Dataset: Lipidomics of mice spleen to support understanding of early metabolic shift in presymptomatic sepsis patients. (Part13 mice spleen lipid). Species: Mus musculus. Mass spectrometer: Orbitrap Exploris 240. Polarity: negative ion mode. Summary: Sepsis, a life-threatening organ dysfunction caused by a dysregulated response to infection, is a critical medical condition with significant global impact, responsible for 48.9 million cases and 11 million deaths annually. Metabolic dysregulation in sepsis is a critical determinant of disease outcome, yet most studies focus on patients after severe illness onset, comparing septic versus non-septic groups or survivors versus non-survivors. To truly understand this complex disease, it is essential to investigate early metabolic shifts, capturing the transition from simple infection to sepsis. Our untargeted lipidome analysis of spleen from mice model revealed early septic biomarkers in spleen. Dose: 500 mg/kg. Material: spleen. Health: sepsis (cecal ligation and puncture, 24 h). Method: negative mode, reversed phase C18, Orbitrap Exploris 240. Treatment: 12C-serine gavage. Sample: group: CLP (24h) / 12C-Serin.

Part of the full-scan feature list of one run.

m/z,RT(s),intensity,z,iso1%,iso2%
1032.090,559,2.9e5,1,61,-
221.842,562,3.5e5,-,-,-
774.544,563,7.2e5,1,52,-
878.215,563,5.2e5,-,-,-
1199.120,564,3.3e5,1,106,100
698.513,566,1.1e6,-,-,-
724.528,566,7.9e5,1,42,14
699.516,568,4.7e5,1,26,-
1003.523,568,3.7e5,-,-,-
794.547,568,7.1e5,-,-,-
935.537,568,6.2e5,1,32,-
796.546,568,3.0e5,-,-,-
872.563,569,2.2e6,1,49,14
995.076,569,5.6e5,-,-,-
940.550,569,5.4e5,1,48,12
1064.491,569,2.9e5,1,53,-
1132.134,569,2.7e5,-,-,-
934.533,570,1.1e6,-,-,-
1002.520,570,6.0e5,-,-,-
856.537,570,3.2e5,1,58,20
1004.217,570,3.1e5,-,-,-
980.132,571,2.8e6,1,79,98
1008.123,571,2.4e6,-,-,-
990.165,571,2.1e6,1,82,65
1011.121,571,4.1e5,-,-,-
1044.173,571,3.7e5,1,95,58
1005.219,571,3.4e5,1,95,50
975.263,571,3.1e5,1,65,41
821.565,571,3.0e5,1,49,-
1102.252,571,2.7e5,1,69,51
995.185,571,2.7e5,-,-,-
933.213,571,8.1e5,-,-,-
655.068,571,7.1e5,1,57,50
745.116,571,6.7e5,1,72,52
889.251,571,5.0e5,1,72,44
203.087,571,4.0e5,-,-,-
1030.111,571,3.0e5,1,74,88
863.163,572,1.6e6,1,83,71
202.079,572,1.4e6,1,13,-
935.209,572,7.4e5,1,66,-
